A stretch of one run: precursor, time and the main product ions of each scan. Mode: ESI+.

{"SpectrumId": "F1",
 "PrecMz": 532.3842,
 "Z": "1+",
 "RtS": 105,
 "peakList": {"515.2730": 1.00,"277.0820": 0.75,"403.2470": 0.75,"396.6771": 0.74,"177.0570": 0.61,"364.1870": 0.47,"88.9080": 0.36,"446.4960": 0.30,"163.0530": 0.30,"132.9560": 0.27}}

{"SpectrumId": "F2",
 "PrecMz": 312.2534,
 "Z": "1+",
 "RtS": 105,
 "peakList": {"271.1980": 1.00,"295.2890": 0.12,"184.0950": 0.11,"244.8590": 0.11,"266.8470": 0.06,"253.0160": 0.05,"183.1370": 0.04,"296.3170": 0.03,"255.0320": 0.03}}

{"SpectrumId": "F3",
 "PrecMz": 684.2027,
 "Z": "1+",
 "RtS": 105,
 "peakList": {"429.0160": 1.00,"355.1410": 0.52,"221.1250": 0.51,"358.8780": 0.38,"340.9970": 0.32,"429.4441": 0.31,"224.9580": 0.27,"295.2160": 0.14,"640.9860": 0.09,"240.3010": 0.09}}

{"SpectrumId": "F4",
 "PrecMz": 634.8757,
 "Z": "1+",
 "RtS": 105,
 "peakList": {"226.9040": 1.00,"363.3231": 0.18,"362.7210": 0.15,"158.9990": 0.14,"227.2860": 0.14,"521.0461": 0.13,"215.8650": 0.12,"337.0780": 0.12,"303.2361": 0.11,"498.9130": 0.11}}

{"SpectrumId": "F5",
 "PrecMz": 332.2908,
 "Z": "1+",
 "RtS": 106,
 "peakList": {"332.2890": 1.00,"270.2090": 0.43,"149.0161": 0.42,"228.2741": 0.27,"254.2091": 0.22,"151.1641": 0.19,"193.1490": 0.18,"315.8361": 0.16,"156.8450": 0.16,"314.0540": 0.16}}

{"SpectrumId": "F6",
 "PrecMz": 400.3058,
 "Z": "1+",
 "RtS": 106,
 "peakList": {"271.2531": 1.00,"332.7270": 0.22,"233.1620": 0.17,"264.8740": 0.17,"306.2030": 0.16,"277.7980": 0.15,"314.7280": 0.14,"383.0510": 0.14,"164.8450": 0.12,"125.1280": 0.12}}

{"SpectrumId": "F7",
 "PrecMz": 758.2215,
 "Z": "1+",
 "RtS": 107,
 "peakList": {"281.0720": 1.00,"503.1211": 0.65,"429.1180": 0.53,"341.0580": 0.32,"355.0510": 0.20,"414.9771": 0.15,"690.4951": 0.12,"299.0470": 0.11,"266.8830": 0.11,"248.9140": 0.10}}

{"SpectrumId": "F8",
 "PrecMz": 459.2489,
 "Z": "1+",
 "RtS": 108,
 "peakList": {"119.0770": 1.00,"415.1820": 0.43,"135.1670": 0.26,"281.0300": 0.15,"416.1850": 0.04,"415.7420": 0.03,"90.9940": 0.03}}

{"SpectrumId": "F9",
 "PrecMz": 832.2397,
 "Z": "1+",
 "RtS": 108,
 "peakList": {"355.0490": 1.00,"298.9630": 0.27,"220.9400": 0.22,"618.5920": 0.17,"149.0240": 0.17,"280.7650": 0.15,"815.5270": 0.14,"372.8350": 0.14,"224.8290": 0.14,"358.8130": 0.11}}

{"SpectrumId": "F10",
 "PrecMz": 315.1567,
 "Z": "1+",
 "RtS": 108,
 "peakList": {"149.0830": 1.00,"105.1160": 0.15,"271.2461": 0.07,"186.8120": 0.05,"279.2040": 0.04,"222.9990": 0.04,"273.9380": 0.04}}

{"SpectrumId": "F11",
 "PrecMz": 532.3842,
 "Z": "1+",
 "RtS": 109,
 "peakList": {"277.1580": 1.00,"515.4301": 0.97,"89.0090": 0.63,"132.9540": 0.43,"209.1101": 0.39,"370.0340": 0.32,"244.8291": 0.24,"452.3120": 0.23,"265.3071": 0.22,"346.9420": 0.20}}

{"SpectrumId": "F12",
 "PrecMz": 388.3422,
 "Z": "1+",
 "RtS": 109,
 "peakList": {"129.0380": 1.00,"371.2480": 0.86,"147.0040": 0.29,"133.0441": 0.25,"111.0391": 0.25,"88.9940": 0.22,"327.3190": 0.19,"265.0891": 0.18,"101.0860": 0.16,"238.9581": 0.13}}

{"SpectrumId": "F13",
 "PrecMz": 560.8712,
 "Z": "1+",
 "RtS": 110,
 "peakList": {"288.9131": 1.00,"220.8930": 0.27,"424.7191": 0.16,"425.0231": 0.06,"289.3030": 0.06,"372.7511": 0.05,"525.3440": 0.04,"150.8600": 0.03}}

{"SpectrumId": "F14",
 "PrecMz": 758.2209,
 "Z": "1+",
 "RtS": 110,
 "peakList": {"281.0740": 1.00,"503.1390": 0.79,"429.0570": 0.49,"340.9680": 0.44,"415.0020": 0.25,"690.6050": 0.23,"689.7690": 0.21,"325.0040": 0.18,"621.8400": 0.15,"354.8560": 0.15}}

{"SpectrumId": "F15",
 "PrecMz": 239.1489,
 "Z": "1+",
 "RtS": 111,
 "peakList": {"89.0810": 1.00,"133.1250": 0.61,"104.9450": 0.21,"91.0600": 0.19,"126.9691": 0.14,"173.0320": 0.12,"221.0450": 0.12,"180.8850": 0.11,"94.9920": 0.09,"175.0461": 0.09}}

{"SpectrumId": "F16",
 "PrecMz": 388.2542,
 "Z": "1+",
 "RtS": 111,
 "peakList": {"129.0360": 1.00,"371.1600": 0.50,"133.1071": 0.46,"147.0480": 0.41,"259.2020": 0.33,"88.9830": 0.23,"70.9691": 0.23,"177.1440": 0.18,"211.1940": 0.08,"347.1470": 0.07}}

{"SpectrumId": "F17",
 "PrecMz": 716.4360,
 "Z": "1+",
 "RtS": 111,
 "peakList": {"716.4400": 1.00,"100.9990": 0.56,"89.1260": 0.40,"133.1440": 0.36,"699.7320": 0.24,"225.1180": 0.20,"444.8410": 0.15,"177.1160": 0.14,"216.9261": 0.14,"179.1320": 0.14}}

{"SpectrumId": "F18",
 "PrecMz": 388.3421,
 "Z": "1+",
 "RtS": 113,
 "peakList": {"129.0600": 1.00,"360.7380": 0.47,"147.0750": 0.29,"88.9871": 0.23,"265.1230": 0.20,"371.2851": 0.16,"177.0410": 0.15,"343.0100": 0.14,"101.0310": 0.13,"328.0070": 0.10}}

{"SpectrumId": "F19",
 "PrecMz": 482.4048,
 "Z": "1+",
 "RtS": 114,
 "peakList": {"283.1210": 1.00,"465.5010": 0.25,"394.8221": 0.14,"437.4011": 0.12,"156.9980": 0.10,"177.1541": 0.09,"464.3320": 0.08,"438.5320": 0.08,"436.8630": 0.07,"133.1490": 0.07}}

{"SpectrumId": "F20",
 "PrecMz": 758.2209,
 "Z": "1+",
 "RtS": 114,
 "peakList": {"281.0790": 1.00,"503.0540": 0.77,"429.0391": 0.66,"415.0740": 0.45,"341.0710": 0.40,"690.7190": 0.23,"248.9240": 0.19,"267.0261": 0.10,"265.1111": 0.10,"340.7510": 0.10}}

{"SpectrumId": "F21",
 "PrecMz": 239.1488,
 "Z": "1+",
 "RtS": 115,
 "peakList": {"133.0701": 1.00,"123.0910": 0.52,"168.9220": 0.23,"185.2400": 0.23,"196.9220": 0.21,"70.9681": 0.14}}

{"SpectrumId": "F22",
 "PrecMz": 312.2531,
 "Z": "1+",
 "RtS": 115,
 "peakList": {"183.0211": 1.00,"88.9711": 0.33,"158.8710": 0.18,"120.9620": 0.18,"244.7390": 0.18,"95.1090": 0.13,"294.2790": 0.10,"163.9200": 0.08,"249.1530": 0.06,"227.0150": 0.06}}

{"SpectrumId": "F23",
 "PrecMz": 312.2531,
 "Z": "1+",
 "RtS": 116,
 "peakList": {"183.1130": 1.00,"294.2290": 0.12,"295.1310": 0.11,"267.0911": 0.08,"243.9470": 0.04}}

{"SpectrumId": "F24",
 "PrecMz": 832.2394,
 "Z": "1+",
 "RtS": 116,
 "peakList": {"355.0670": 1.00,"266.9471": 0.30,"280.9470": 0.20,"415.1300": 0.17,"326.9640": 0.13,"815.7250": 0.11,"429.1200": 0.11,"281.3000": 0.10,"763.8390": 0.10,"786.6640": 0.09}}

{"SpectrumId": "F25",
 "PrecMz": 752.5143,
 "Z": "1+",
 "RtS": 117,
 "peakList": {"735.5270": 1.00,"133.0650": 0.72,"89.0260": 0.64,"277.3330": 0.40,"342.7250": 0.36,"309.1240": 0.34,"275.3320": 0.25,"553.8100": 0.25,"134.9860": 0.23,"351.0720": 0.22}}

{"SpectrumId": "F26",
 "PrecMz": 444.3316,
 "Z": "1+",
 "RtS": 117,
 "peakList": {"427.3570": 1.00,"315.2430": 0.55,"269.2650": 0.33,"287.2920": 0.13,"90.9871": 0.11,"307.6740": 0.11,"158.8810": 0.10,"209.0460": 0.10,"164.9591": 0.06,"428.0820": 0.05}}

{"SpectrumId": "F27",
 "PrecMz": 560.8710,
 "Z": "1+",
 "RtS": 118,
 "peakList": {"288.9561": 1.00,"356.8940": 0.16,"446.9350": 0.15,"544.2890": 0.14,"221.1970": 0.14,"424.7990": 0.11,"425.2211": 0.07,"225.9150": 0.06,"543.2930": 0.05,"391.4380": 0.05}}

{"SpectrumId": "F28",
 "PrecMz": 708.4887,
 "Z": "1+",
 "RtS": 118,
 "peakList": {"88.9800": 1.00,"177.1220": 0.82,"691.5660": 0.54,"132.8991": 0.45,"121.1050": 0.43,"487.0220": 0.34,"277.0390": 0.33,"480.8940": 0.20,"640.9720": 0.20,"459.0291": 0.17}}

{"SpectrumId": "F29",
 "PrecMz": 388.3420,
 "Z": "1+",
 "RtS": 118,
 "peakList": {"128.9570": 1.00,"147.0260": 1.00,"371.2130": 0.96,"111.1001": 0.67,"89.0080": 0.56,"71.0751": 0.22,"327.1370": 0.22,"328.2730": 0.21,"328.7960": 0.19,"178.9910": 0.16}}

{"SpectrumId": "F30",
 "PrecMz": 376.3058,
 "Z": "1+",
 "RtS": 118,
 "peakList": {"171.1191": 1.00,"270.9810": 0.20,"153.1081": 0.18,"341.1620": 0.13,"191.1480": 0.11,"135.0031": 0.09,"175.0880": 0.09,"91.0350": 0.08,"357.7310": 0.08,"151.1290": 0.07}}

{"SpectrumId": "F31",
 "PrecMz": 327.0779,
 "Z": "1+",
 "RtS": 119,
 "peakList": {"215.0410": 1.00,"250.9341": 0.90,"186.1410": 0.81,"232.9660": 0.69,"309.0980": 0.58,"133.0500": 0.48,"280.9260": 0.43,"258.8770": 0.32,"187.1831": 0.29,"152.8880": 0.26}}

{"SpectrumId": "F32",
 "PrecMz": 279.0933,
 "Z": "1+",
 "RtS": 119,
 "peakList": {"223.0370": 1.00,"251.0411": 0.72,"219.0540": 0.51,"149.0100": 0.27,"195.1560": 0.22,"164.8930": 0.19,"261.0710": 0.18,"95.0271": 0.14,"145.1070": 0.13,"232.9400": 0.13}}

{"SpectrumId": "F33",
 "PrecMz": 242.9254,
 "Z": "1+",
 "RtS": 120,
 "peakList": {"226.1180": 1.00,"93.0701": 0.78,"106.8560": 0.52,"154.9890": 0.49,"159.9331": 0.39,"202.0610": 0.36,"184.0110": 0.30,"214.9150": 0.30,"114.1041": 0.18,"156.8380": 0.17}}

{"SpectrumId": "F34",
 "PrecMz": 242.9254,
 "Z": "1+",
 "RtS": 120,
 "peakList": {"174.8860": 1.00,"106.8960": 0.27,"226.0900": 0.18,"183.0350": 0.16,"225.1550": 0.10,"88.1110": 0.10,"201.0260": 0.08,"201.9620": 0.07,"197.0750": 0.06,"215.0190": 0.06}}

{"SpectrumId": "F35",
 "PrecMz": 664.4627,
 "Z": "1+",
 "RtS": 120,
 "peakList": {"647.5370": 1.00,"133.1630": 0.45,"177.0391": 0.34,"89.0361": 0.29,"277.1161": 0.27,"233.1620": 0.26,"321.2021": 0.13,"86.9560": 0.12,"265.3230": 0.12,"174.9580": 0.09}}

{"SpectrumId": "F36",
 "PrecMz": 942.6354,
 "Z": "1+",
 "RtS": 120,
 "peakList": {"133.0990": 1.00,"291.2361": 0.98,"925.8090": 0.41,"397.1370": 0.22,"221.1570": 0.19,"247.2931": 0.16,"131.0280": 0.16,"565.0540": 0.15,"177.2040": 0.15,"299.2061": 0.15}}

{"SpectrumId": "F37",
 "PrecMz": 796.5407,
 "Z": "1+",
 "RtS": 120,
 "peakList": {"779.3701": 1.00,"276.9370": 0.87,"780.1550": 0.69,"233.1220": 0.66,"177.2181": 0.61,"89.0410": 0.50,"132.9270": 0.50,"660.7750": 0.46,"546.1450": 0.44,"220.8120": 0.38}}

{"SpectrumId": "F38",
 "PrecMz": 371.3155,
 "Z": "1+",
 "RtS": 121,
 "peakList": {"129.0560": 1.00,"110.9880": 0.52,"147.0390": 0.43,"101.0880": 0.23,"71.0300": 0.15,"259.2160": 0.09,"354.8811": 0.09,"241.1820": 0.05,"285.0330": 0.04,"149.0590": 0.03}}

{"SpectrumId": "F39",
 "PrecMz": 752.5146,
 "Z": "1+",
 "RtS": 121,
 "peakList": {"89.0280": 1.00,"351.0620": 0.68,"424.3180": 0.52,"434.2470": 0.50,"159.1630": 0.50,"231.0881": 0.48,"735.4400": 0.45,"277.0130": 0.42,"175.1320": 0.41,"632.4630": 0.39}}

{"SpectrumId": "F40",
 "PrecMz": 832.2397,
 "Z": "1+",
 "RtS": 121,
 "peakList": {"354.9751": 1.00,"298.8521": 0.44,"429.1220": 0.37,"503.0240": 0.32,"239.0410": 0.29,"415.1880": 0.26,"299.2390": 0.22,"356.8081": 0.19,"148.8780": 0.18,"221.0840": 0.15}}

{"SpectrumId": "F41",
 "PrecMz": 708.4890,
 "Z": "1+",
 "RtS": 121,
 "peakList": {"133.0781": 1.00,"579.2521": 0.77,"176.8931": 0.69,"255.0300": 0.69,"277.1001": 0.64,"165.0271": 0.56,"691.5680": 0.56,"233.2270": 0.54,"691.2451": 0.45,"647.8460": 0.42}}

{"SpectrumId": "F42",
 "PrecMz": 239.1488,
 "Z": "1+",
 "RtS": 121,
 "peakList": {"89.0510": 1.00,"133.0410": 0.53,"221.1171": 0.18,"163.0621": 0.09,"87.0550": 0.08,"202.9890": 0.07,"85.0820": 0.06,"161.1330": 0.06,"179.0510": 0.06,"225.2120": 0.04}}

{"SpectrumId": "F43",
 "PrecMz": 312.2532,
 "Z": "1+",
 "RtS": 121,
 "peakList": {"183.0741": 1.00,"120.9900": 0.15,"277.2830": 0.10,"175.8700": 0.07,"238.9340": 0.05,"182.2311": 0.04,"73.0710": 0.03}}

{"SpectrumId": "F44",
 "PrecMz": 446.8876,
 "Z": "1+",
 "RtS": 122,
 "peakList": {"242.9341": 1.00,"106.9621": 0.74,"174.9370": 0.25,"400.8710": 0.18,"164.9440": 0.17,"226.8021": 0.15,"249.0620": 0.14,"429.2720": 0.13,"428.8390": 0.10,"158.8940": 0.10}}

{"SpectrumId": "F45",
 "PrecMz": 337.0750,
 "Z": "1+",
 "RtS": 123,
 "peakList": {"278.9890": 1.00,"220.9330": 0.53,"136.9600": 0.46,"319.1150": 0.46,"87.0241": 0.38,"250.7591": 0.34,"172.0240": 0.34,"175.2170": 0.31,"253.1800": 0.26,"72.0900": 0.21}}

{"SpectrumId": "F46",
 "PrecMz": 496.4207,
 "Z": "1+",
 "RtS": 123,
 "peakList": {"283.1770": 1.00,"271.1460": 0.44,"133.0760": 0.38,"479.3700": 0.27,"89.0420": 0.19,"374.9820": 0.13,"226.9840": 0.09,"227.9031": 0.08,"241.1840": 0.08,"393.8570": 0.08}}

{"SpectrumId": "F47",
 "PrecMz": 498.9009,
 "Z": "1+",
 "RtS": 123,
 "peakList": {"227.0070": 1.00,"158.9670": 0.37,"362.9651": 0.25,"90.9960": 0.21,"385.2391": 0.07,"294.9430": 0.06,"452.9671": 0.06,"379.0530": 0.05,"415.3650": 0.05,"316.8580": 0.05}}

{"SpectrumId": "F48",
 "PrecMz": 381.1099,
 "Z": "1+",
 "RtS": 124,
 "peakList": {"231.2841": 1.00,"196.1520": 0.96,"176.9190": 0.64,"195.0271": 0.50,"312.7270": 0.45,"187.1320": 0.44,"274.9470": 0.43,"151.0580": 0.43,"284.8130": 0.42,"364.0690": 0.34}}

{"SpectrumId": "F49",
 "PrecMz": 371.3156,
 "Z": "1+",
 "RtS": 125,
 "peakList": {"129.1040": 1.00,"147.0980": 0.70,"110.9731": 0.45,"101.0880": 0.20,"71.0920": 0.12,"284.9871": 0.11,"355.1190": 0.06,"88.9750": 0.06,"98.8910": 0.06,"237.1560": 0.05}}

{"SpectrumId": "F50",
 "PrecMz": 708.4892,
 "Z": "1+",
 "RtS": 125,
 "peakList": {"133.0040": 1.00,"691.7971": 0.86,"277.3070": 0.79,"232.9901": 0.67,"303.2070": 0.63,"88.9510": 0.62,"379.8841": 0.44,"175.0610": 0.36,"234.7801": 0.35,"289.0810": 0.30}}

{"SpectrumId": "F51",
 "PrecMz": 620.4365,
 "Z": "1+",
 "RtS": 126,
 "peakList": {"133.1030": 1.00,"603.4211": 0.92,"89.0520": 0.90,"277.2290": 0.89,"233.2260": 0.48,"175.1310": 0.39,"177.0910": 0.32,"603.7990": 0.30,"165.1240": 0.24,"491.2720": 0.22}}

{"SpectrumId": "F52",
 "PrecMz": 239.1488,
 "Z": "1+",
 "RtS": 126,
 "peakList": {"89.0570": 1.00,"133.0420": 0.31,"91.0000": 0.20,"121.0550": 0.12,"94.9340": 0.08,"150.0560": 0.08,"112.8720": 0.07,"142.8931": 0.07,"81.0590": 0.07,"162.9760": 0.07}}

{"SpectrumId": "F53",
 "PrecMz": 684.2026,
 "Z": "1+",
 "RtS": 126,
 "peakList": {"429.1280": 1.00,"355.0500": 0.69,"221.0310": 0.33,"359.0690": 0.24,"284.8910": 0.19,"410.7671": 0.18,"225.1021": 0.18,"517.8190": 0.18,"358.6790": 0.13,"470.9000": 0.13}}

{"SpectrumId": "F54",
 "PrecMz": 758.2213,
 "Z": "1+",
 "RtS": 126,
 "peakList": {"281.0140": 1.00,"503.0470": 0.73,"341.0540": 0.51,"690.6740": 0.19,"414.9780": 0.18,"355.0040": 0.16,"429.2010": 0.15,"264.8600": 0.12,"221.1100": 0.10,"711.8210": 0.09}}

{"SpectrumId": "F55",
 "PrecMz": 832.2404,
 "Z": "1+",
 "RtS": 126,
 "peakList": {"355.0660": 1.00,"299.0601": 0.43,"148.9750": 0.23,"280.8800": 0.19,"284.9110": 0.18,"653.2070": 0.15,"221.0761": 0.12,"491.0540": 0.11,"295.3110": 0.10,"424.7750": 0.10}}

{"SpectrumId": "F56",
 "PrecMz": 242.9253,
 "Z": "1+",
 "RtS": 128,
 "peakList": {"106.8651": 1.00,"177.7811": 0.82,"159.8170": 0.53,"178.1340": 0.50,"155.8971": 0.47,"218.2380": 0.39,"190.0550": 0.38,"217.9060": 0.36,"142.0040": 0.33,"119.0010": 0.29}}

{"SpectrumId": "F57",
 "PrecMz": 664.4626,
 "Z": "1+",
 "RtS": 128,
 "peakList": {"647.5240": 1.00,"277.1861": 0.76,"89.0320": 0.58,"133.0430": 0.58,"233.1110": 0.40,"177.0411": 0.36,"86.9720": 0.15,"277.7811": 0.15,"324.9120": 0.13,"221.0931": 0.12}}

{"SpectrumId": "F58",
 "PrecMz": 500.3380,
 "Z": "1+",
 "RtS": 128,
 "peakList": {"86.1160": 1.00,"162.9261": 0.40,"147.0520": 0.26,"89.0521": 0.23,"180.9230": 0.16,"441.0550": 0.15,"124.8940": 0.15,"220.0971": 0.13,"119.0690": 0.11,"136.9130": 0.11}}

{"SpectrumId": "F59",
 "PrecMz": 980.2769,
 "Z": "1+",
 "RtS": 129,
 "peakList": {"429.0520": 1.00,"503.1360": 0.82,"341.0651": 0.59,"355.1010": 0.41,"281.0380": 0.36,"844.7991": 0.33,"429.4500": 0.19,"327.1580": 0.17,"912.0460": 0.17,"861.5930": 0.16}}

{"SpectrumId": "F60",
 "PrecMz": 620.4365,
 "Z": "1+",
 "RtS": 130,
 "peakList": {"603.4091": 1.00,"133.0630": 0.47,"177.0321": 0.42,"277.1571": 0.39,"89.0131": 0.38,"233.1731": 0.28,"321.3480": 0.24,"603.7350": 0.16,"348.9260": 0.12,"211.0920": 0.11}}

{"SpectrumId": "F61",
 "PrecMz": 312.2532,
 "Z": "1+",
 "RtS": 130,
 "peakList": {"183.0720": 1.00,"89.0271": 0.23,"121.0880": 0.15,"277.2190": 0.11,"165.1640": 0.11,"87.0120": 0.08,"184.1541": 0.07,"143.0440": 0.05}}

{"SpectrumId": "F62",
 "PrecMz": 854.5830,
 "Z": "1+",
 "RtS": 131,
 "peakList": {"854.5890": 1.00,"133.0570": 0.46,"837.6301": 0.44,"291.2550": 0.38,"131.1200": 0.19,"177.1510": 0.17,"149.0670": 0.13,"335.1460": 0.12,"223.0551": 0.09,"672.4490": 0.09}}

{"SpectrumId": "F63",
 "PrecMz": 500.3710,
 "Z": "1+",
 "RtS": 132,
 "peakList": {"86.1171": 1.00,"162.9530": 0.40,"441.3251": 0.36,"124.9600": 0.33,"157.1270": 0.07,"78.9510": 0.06,"71.0590": 0.05,"119.0900": 0.05,"177.1410": 0.04,"305.0160": 0.04}}

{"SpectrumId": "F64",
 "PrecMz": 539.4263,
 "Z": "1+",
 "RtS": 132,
 "peakList": {"240.2530": 1.00,"522.4100": 0.91,"522.9340": 0.10,"217.0341": 0.05,"521.6290": 0.04,"325.8360": 0.04,"323.8430": 0.03,"457.4110": 0.03,"386.9440": 0.03}}

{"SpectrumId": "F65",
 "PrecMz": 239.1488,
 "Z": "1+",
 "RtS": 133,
 "peakList": {"89.0470": 1.00,"133.1421": 0.68,"90.9320": 0.25,"221.1730": 0.20,"193.0831": 0.15,"147.0381": 0.14,"177.1510": 0.13,"180.8750": 0.12,"178.8991": 0.11,"168.7900": 0.08}}

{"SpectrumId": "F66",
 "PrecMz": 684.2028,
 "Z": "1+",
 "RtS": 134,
 "peakList": {"358.9240": 1.00,"429.1170": 0.61,"355.6960": 0.45,"341.1150": 0.35,"354.9030": 0.24,"225.0191": 0.19,"570.8040": 0.19,"221.0950": 0.17,"412.0740": 0.14,"418.3930": 0.14}}

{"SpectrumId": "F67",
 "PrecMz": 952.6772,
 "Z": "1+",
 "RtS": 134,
 "peakList": {"329.1460": 1.00,"935.5840": 0.83,"133.1720": 0.82,"105.1400": 0.58,"227.0980": 0.33,"724.5770": 0.33,"536.8600": 0.32,"362.7080": 0.31,"749.4230": 0.30,"788.0730": 0.24}}

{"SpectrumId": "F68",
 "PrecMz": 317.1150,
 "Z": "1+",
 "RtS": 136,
 "peakList": {"254.8291": 1.00,"171.1300": 0.93,"208.7980": 0.78,"155.1910": 0.58,"226.7620": 0.57,"215.0140": 0.57,"181.1940": 0.55,"202.8940": 0.54,"235.0961": 0.46,"274.7760": 0.42}}

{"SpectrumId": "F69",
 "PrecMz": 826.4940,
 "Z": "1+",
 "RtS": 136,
 "peakList": {"237.0620": 1.00,"281.0331": 0.69,"291.3260": 0.67,"192.8501": 0.43,"644.3260": 0.40,"699.1300": 0.33,"290.9970": 0.29,"401.8040": 0.28,"177.1790": 0.28,"226.7430": 0.23}}

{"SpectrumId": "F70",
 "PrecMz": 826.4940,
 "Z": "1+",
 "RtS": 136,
 "peakList": {"791.4010": 1.00,"237.0770": 0.91,"809.6060": 0.62,"758.6660": 0.60,"690.8400": 0.49,"622.8231": 0.39,"325.0290": 0.33,"780.6240": 0.32,"808.5960": 0.24,"281.1330": 0.24}}

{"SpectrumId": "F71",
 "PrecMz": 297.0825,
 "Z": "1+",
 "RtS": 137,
 "peakList": {"281.0521": 1.00,"282.9261": 0.18,"267.0930": 0.13,"265.1890": 0.07,"264.8811": 0.06,"224.8000": 0.06,"192.0180": 0.04,"280.1500": 0.03,"279.3430": 0.03,"232.9310": 0.03}}

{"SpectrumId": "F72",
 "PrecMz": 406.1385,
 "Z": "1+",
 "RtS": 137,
 "peakList": {"223.1310": 1.00,"166.9720": 0.24,"148.9530": 0.18,"296.9220": 0.13,"297.2350": 0.12,"281.0520": 0.12,"87.0321": 0.08,"355.1010": 0.08,"354.7850": 0.08,"298.9810": 0.06}}

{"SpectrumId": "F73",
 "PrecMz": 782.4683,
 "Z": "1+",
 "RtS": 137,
 "peakList": {"236.9711": 1.00,"193.0190": 0.25,"646.9570": 0.20,"237.2840": 0.19,"335.0410": 0.15,"554.6950": 0.11,"313.0800": 0.11,"234.8241": 0.11,"483.3950": 0.10,"622.8250": 0.10}}

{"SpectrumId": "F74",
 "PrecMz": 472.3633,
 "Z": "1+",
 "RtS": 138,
 "peakList": {"315.1940": 1.00,"277.1820": 0.44,"427.0340": 0.42,"427.7150": 0.29,"427.3530": 0.26,"132.9490": 0.25,"346.3031": 0.14,"315.7830": 0.13,"299.0620": 0.13,"209.1960": 0.12}}

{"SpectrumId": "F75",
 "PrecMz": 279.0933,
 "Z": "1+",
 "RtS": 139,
 "peakList": {"279.0911": 1.00,"148.9720": 0.35,"251.0221": 0.10,"223.0970": 0.10,"219.2181": 0.10,"195.1631": 0.08,"200.9490": 0.05,"167.0581": 0.03,"164.9240": 0.03,"177.1670": 0.03}}

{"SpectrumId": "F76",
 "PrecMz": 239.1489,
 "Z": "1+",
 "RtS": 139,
 "peakList": {"88.9710": 1.00,"133.0150": 0.59,"221.9160": 0.12,"164.8970": 0.11,"177.0730": 0.07,"193.2050": 0.06,"81.0290": 0.06,"114.1360": 0.05}}

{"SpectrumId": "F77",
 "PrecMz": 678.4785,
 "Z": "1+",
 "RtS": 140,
 "peakList": {"678.4860": 1.00,"661.4830": 0.44,"133.0950": 0.37,"89.1120": 0.31,"291.2160": 0.31,"177.1100": 0.14,"247.1650": 0.13,"335.2321": 0.07,"221.0431": 0.07,"165.1290": 0.07}}

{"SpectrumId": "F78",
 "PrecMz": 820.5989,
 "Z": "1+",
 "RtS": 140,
 "peakList": {"133.0841": 1.00,"89.0740": 0.75,"117.0300": 0.63,"803.5601": 0.58,"804.1930": 0.22,"221.0780": 0.22,"749.9780": 0.21,"616.7240": 0.18,"161.1680": 0.17,"301.7720": 0.16}}

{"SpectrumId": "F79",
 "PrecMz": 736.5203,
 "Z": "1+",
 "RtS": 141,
 "peakList": {"133.1150": 1.00,"305.3040": 0.66,"719.2400": 0.62,"533.8000": 0.60,"177.0691": 0.58,"234.9380": 0.53,"719.8560": 0.46,"435.0000": 0.42,"89.0790": 0.41,"305.7770": 0.34}}

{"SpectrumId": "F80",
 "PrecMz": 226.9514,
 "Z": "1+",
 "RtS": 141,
 "peakList": {"90.9731": 1.00,"84.9320": 0.16,"121.0431": 0.15,"158.9870": 0.14,"126.0460": 0.09,"88.9910": 0.06,"210.1820": 0.03}}

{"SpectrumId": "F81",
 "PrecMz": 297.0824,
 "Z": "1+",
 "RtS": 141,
 "peakList": {"281.0240": 1.00,"282.9510": 0.38,"264.9620": 0.19,"263.2860": 0.12,"279.1730": 0.12,"281.7380": 0.08,"265.2660": 0.08,"130.8981": 0.06,"208.1510": 0.06,"136.9980": 0.04}}

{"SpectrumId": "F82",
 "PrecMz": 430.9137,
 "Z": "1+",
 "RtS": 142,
 "peakList": {"226.9561": 1.00,"158.8980": 0.51,"90.9990": 0.29,"272.0710": 0.07,"273.0240": 0.06,"317.0641": 0.06,"384.7990": 0.06,"116.0000": 0.05,"251.0600": 0.05,"304.9280": 0.05}}

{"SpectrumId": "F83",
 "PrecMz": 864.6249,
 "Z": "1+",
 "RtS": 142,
 "peakList": {"133.0201": 1.00,"847.6200": 0.69,"177.1171": 0.29,"485.5460": 0.18,"528.7701": 0.16,"463.8030": 0.16,"131.1360": 0.14,"163.8200": 0.14,"329.0810": 0.14,"220.9460": 0.12}}

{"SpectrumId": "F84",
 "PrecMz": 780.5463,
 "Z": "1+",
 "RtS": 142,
 "peakList": {"763.6271": 1.00,"644.7920": 0.26,"712.8420": 0.14,"576.8351": 0.07,"305.1490": 0.06,"349.1240": 0.06,"508.7910": 0.06,"733.7021": 0.05,"623.3391": 0.04,"265.1330": 0.03}}

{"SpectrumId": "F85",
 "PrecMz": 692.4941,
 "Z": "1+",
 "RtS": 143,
 "peakList": {"133.1591": 1.00,"675.2510": 0.90,"305.2691": 0.89,"675.6010": 0.83,"89.0370": 0.76,"85.0660": 0.32,"294.8371": 0.27,"226.9290": 0.20,"421.0991": 0.15,"235.2650": 0.15}}

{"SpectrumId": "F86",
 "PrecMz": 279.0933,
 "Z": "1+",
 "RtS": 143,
 "peakList": {"223.1051": 1.00,"148.9831": 0.94,"218.9720": 0.84,"250.8650": 0.61,"80.9510": 0.43,"201.0680": 0.42,"251.2310": 0.26,"232.2750": 0.25,"195.0930": 0.25,"233.2120": 0.24}}

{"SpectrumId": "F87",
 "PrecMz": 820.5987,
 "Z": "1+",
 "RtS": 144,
 "peakList": {"89.1000": 1.00,"803.5750": 0.86,"133.0771": 0.79,"257.2471": 0.47,"177.1020": 0.39,"265.2700": 0.23,"353.1180": 0.17,"169.0901": 0.08,"161.0331": 0.08,"283.2020": 0.07}}

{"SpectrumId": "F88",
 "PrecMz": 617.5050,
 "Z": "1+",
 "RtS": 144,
 "peakList": {"89.0530": 1.00,"247.2330": 0.60,"133.0200": 0.53,"121.0221": 0.45,"85.1140": 0.26,"147.0900": 0.24,"291.2920": 0.21,"165.0450": 0.18,"87.0311": 0.17,"149.1190": 0.15}}

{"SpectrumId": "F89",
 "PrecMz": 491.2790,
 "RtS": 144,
 "peakList": {"121.0251": 1.00,"88.9680": 0.42,"435.9160": 0.12,"147.1480": 0.12,"133.0750": 0.11,"164.8760": 0.11,"135.1341": 0.09,"89.9631": 0.08,"106.9110": 0.07,"480.1130": 0.05}}

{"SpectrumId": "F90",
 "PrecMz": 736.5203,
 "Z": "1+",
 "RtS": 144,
 "peakList": {"719.7230": 1.00,"719.3790": 0.87,"133.1241": 0.62,"88.9770": 0.47,"147.1800": 0.33,"177.1880": 0.32,"579.2950": 0.24,"86.9230": 0.23,"217.1240": 0.23,"116.8891": 0.22}}

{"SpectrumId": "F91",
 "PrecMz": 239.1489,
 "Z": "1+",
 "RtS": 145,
 "peakList": {"133.1041": 1.00,"89.0450": 0.87,"71.9710": 0.17,"180.8070": 0.11,"90.8610": 0.11,"176.9280": 0.10,"93.0180": 0.08,"83.1130": 0.08,"107.1210": 0.07,"193.0890": 0.05}}

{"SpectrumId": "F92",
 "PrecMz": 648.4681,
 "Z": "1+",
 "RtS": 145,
 "peakList": {"631.5070": 1.00,"89.1120": 0.57,"133.1120": 0.51,"305.0870": 0.40,"491.2121": 0.30,"631.1370": 0.20,"552.7070": 0.20,"177.0690": 0.18,"190.9871": 0.16,"632.3801": 0.16}}

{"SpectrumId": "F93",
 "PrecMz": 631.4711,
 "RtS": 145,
 "peakList": {"88.9020": 1.00,"121.0480": 0.39,"133.1150": 0.25,"86.9730": 0.14,"147.0441": 0.11,"149.1050": 0.09,"327.1290": 0.08,"260.9560": 0.07,"259.7930": 0.07,"162.9150": 0.07}}

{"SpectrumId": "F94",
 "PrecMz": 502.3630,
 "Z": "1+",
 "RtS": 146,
 "peakList": {"86.0461": 1.00,"162.9280": 0.35,"125.0560": 0.34,"443.2731": 0.23,"89.0951": 0.19,"180.9470": 0.18,"70.9990": 0.17,"308.2141": 0.13,"263.1390": 0.10,"127.0020": 0.09}}

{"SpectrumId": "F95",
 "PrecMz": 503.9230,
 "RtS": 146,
 "peakList": {"89.0650": 1.00,"133.0820": 0.40,"87.0070": 0.35,"163.9180": 0.18,"221.1460": 0.17,"327.8340": 0.16,"149.9631": 0.15,"307.1230": 0.13,"344.8390": 0.11,"95.0750": 0.10}}

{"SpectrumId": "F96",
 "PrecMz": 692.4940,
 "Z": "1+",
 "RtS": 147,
 "peakList": {"675.5020": 1.00,"133.0010": 0.47,"177.0581": 0.41,"261.2411": 0.29,"420.9701": 0.19,"87.0750": 0.14,"535.4580": 0.11,"264.9120": 0.10,"221.0281": 0.10,"304.6990": 0.10}}

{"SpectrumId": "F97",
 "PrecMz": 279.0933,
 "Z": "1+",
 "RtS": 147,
 "peakList": {"223.0400": 1.00,"250.9301": 0.66,"148.9180": 0.44,"218.8600": 0.37,"195.0610": 0.37,"219.1800": 0.36,"205.1320": 0.31,"201.1370": 0.25,"56.9480": 0.22,"109.0351": 0.20}}

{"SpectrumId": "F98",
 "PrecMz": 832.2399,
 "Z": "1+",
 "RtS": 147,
 "peakList": {"354.9980": 1.00,"502.9510": 0.25,"813.6740": 0.15,"577.2411": 0.13,"328.0760": 0.13,"752.6000": 0.11,"366.7440": 0.11,"344.7760": 0.10,"654.1340": 0.10,"221.1090": 0.08}}

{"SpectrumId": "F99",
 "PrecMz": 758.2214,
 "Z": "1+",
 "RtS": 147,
 "peakList": {"281.0301": 1.00,"503.1170": 0.84,"341.0460": 0.41,"429.1161": 0.35,"248.9721": 0.20,"414.9771": 0.19,"621.9191": 0.15,"573.4100": 0.12,"689.7040": 0.12,"355.0881": 0.11}}

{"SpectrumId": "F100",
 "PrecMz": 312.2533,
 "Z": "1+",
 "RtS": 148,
 "peakList": {"183.1310": 1.00,"89.0851": 0.24,"121.0370": 0.12,"165.0160": 0.09,"253.1040": 0.05,"79.1041": 0.04,"99.0251": 0.04,"108.1140": 0.04,"277.1130": 0.03}}

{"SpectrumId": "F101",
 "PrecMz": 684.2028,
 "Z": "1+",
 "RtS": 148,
 "peakList": {"429.0340": 1.00,"355.1181": 0.50,"358.9870": 0.49,"239.0590": 0.20,"627.7950": 0.20,"361.9051": 0.14,"488.9631": 0.14,"400.9700": 0.13,"294.9541": 0.13,"324.1970": 0.13}}

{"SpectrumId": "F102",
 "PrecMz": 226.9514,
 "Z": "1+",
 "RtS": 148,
 "peakList": {"91.0100": 1.00,"84.9790": 0.12,"158.9720": 0.10,"120.9741": 0.08,"126.0140": 0.05,"162.9580": 0.04}}

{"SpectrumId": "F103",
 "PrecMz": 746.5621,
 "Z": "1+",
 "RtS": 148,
 "peakList": {"133.0810": 1.00,"729.6410": 0.87,"177.1331": 0.70,"474.7050": 0.58,"315.1811": 0.49,"271.2050": 0.35,"431.2920": 0.29,"547.2350": 0.29,"633.3990": 0.26,"370.0540": 0.24}}

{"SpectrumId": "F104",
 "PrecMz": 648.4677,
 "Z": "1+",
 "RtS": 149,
 "peakList": {"133.0691": 1.00,"631.6430": 0.94,"88.9400": 0.82,"305.3150": 0.55,"631.2910": 0.50,"491.5810": 0.42,"177.1660": 0.27,"349.2110": 0.24,"489.0321": 0.23,"163.1210": 0.21}}

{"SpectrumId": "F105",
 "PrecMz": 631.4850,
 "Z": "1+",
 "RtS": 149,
 "peakList": {"89.0630": 1.00,"133.0500": 0.70,"261.2190": 0.69,"121.0450": 0.45,"305.3401": 0.24,"165.1870": 0.20,"85.0200": 0.19,"163.1150": 0.17,"209.1260": 0.16,"193.1111": 0.15}}

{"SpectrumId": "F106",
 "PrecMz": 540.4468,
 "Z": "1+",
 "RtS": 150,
 "peakList": {"133.0081": 1.00,"327.2331": 0.67,"88.9960": 0.42,"177.1640": 0.39,"523.5440": 0.34,"315.1441": 0.34,"404.8370": 0.23,"356.3020": 0.18,"217.0151": 0.18,"403.8941": 0.16}}

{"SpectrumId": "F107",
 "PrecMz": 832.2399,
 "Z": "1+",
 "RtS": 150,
 "peakList": {"355.0670": 1.00,"429.1581": 0.25,"281.0110": 0.24,"763.7560": 0.13,"503.0440": 0.13,"415.1610": 0.10,"815.4430": 0.10,"696.7280": 0.10,"764.9130": 0.08,"696.0690": 0.07}}

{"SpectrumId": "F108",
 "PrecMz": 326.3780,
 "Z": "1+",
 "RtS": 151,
 "peakList": {"183.0111": 1.00,"284.9071": 0.89,"266.8330": 0.35,"251.9630": 0.35,"122.9540": 0.33,"158.9570": 0.28,"280.2770": 0.26,"194.9940": 0.23,"252.9541": 0.20,"284.1190": 0.16}}

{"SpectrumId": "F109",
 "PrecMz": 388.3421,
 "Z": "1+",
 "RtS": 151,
 "peakList": {"129.0681": 1.00,"371.2850": 0.80,"146.9950": 0.67,"111.1060": 0.22,"184.8910": 0.21,"88.9861": 0.20,"259.2750": 0.18,"132.9980": 0.18,"203.1290": 0.13,"177.1371": 0.13}}

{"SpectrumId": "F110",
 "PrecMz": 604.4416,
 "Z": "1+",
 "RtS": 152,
 "peakList": {"587.4370": 1.00,"305.2040": 0.39,"88.9590": 0.35,"133.0660": 0.17,"349.3170": 0.13,"165.0360": 0.12,"209.0490": 0.12,"265.2620": 0.11,"447.2610": 0.10,"177.0100": 0.10}}

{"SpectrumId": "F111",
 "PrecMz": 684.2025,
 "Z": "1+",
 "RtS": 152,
 "peakList": {"429.0921": 1.00,"220.9190": 0.28,"358.9200": 0.27,"340.8490": 0.22,"225.0451": 0.15,"569.7260": 0.14,"295.1190": 0.12,"312.6730": 0.10,"344.7310": 0.10,"476.0170": 0.10}}

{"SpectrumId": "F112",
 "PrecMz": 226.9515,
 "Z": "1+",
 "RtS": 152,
 "peakList": {"90.9710": 1.00,"158.9400": 0.15,"125.9960": 0.05,"163.0750": 0.05}}

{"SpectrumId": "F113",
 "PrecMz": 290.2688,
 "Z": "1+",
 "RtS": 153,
 "peakList": {"88.9750": 1.00,"151.0300": 0.53,"217.2771": 0.52,"122.0390": 0.38,"273.2480": 0.35,"85.0410": 0.29,"113.0341": 0.26,"123.1230": 0.22,"255.2610": 0.16,"222.8160": 0.14}}

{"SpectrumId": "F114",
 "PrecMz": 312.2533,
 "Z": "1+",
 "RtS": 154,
 "peakList": {"183.0820": 1.00,"120.9710": 0.37,"212.0770": 0.11,"252.9200": 0.08,"89.0350": 0.08,"239.2650": 0.07,"95.0640": 0.05,"102.8990": 0.05,"165.0390": 0.04}}

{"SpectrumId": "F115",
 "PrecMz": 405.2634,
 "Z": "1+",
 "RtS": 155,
 "peakList": {"127.0571": 1.00,"148.9090": 0.51,"109.0231": 0.20,"71.0070": 0.13,"256.8700": 0.12,"209.0330": 0.07,"306.8600": 0.07,"138.9640": 0.07,"143.1380": 0.06,"133.1121": 0.04}}

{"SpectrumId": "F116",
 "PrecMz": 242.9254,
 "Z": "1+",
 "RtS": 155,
 "peakList": {"107.0111": 1.00,"159.8901": 0.48,"141.9430": 0.24,"190.1180": 0.24,"184.2191": 0.23,"228.1520": 0.20,"219.8770": 0.19,"186.9011": 0.17,"177.8950": 0.16,"151.0110": 0.16}}

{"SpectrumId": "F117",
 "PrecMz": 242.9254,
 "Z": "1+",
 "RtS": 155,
 "peakList": {"174.9220": 1.00,"106.8690": 0.29,"182.9531": 0.16,"225.1441": 0.15,"202.0300": 0.07,"201.0940": 0.05,"207.0500": 0.05,"240.1420": 0.04,"186.0760": 0.04,"215.1270": 0.03}}

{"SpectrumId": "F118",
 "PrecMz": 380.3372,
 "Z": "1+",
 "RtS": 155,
 "peakList": {"195.1110": 1.00,"88.9770": 0.20,"363.3441": 0.13,"133.0580": 0.13,"151.1191": 0.10,"335.3020": 0.03,"317.3460": 0.03}}

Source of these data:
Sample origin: Komagataella phaffii
Mass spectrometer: Orbitrap ID-X
Material: yeast cells
Method: reverse phase, positive mode, MSn (MS3) on Orbitrap ID-X
Dataset: Komagataella phaffii lipids RP IDX
Keywords: yeast, RP, lipids
MassIVE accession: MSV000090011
